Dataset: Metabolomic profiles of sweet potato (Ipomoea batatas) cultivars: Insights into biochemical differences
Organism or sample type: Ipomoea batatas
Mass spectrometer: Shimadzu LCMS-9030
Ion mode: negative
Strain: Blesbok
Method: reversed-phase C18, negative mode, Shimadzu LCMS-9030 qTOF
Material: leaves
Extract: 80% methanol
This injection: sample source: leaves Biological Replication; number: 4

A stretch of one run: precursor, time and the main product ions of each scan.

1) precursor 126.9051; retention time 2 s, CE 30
126.9044 100

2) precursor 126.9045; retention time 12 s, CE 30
126.9048 100

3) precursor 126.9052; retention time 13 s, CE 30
126.9035 100

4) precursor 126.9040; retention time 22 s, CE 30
126.9058 100

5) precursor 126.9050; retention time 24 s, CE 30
126.9031 100

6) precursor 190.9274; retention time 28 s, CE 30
102.9487 100

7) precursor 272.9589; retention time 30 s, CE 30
114.9880 100
163.4912 10

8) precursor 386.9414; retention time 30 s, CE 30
114.9884 87
130.9810 28
158.9781 100
251.1883 17

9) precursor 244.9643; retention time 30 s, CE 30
114.9886 100

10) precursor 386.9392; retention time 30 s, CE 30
114.9881 56
130.9827 5
158.9781 100
216.9698 2
228.9648 3
331.2008 1

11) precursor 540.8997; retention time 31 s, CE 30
114.9881 49
130.9843 16
158.9775 100
244.9626 28
272.9587 13

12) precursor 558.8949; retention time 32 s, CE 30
114.9886 36
158.9781 100
160.9762 11
200.9746 19
244.9632 41
245.9659 11
246.9653 25
272.9601 11
426.9200 11
428.9173 14
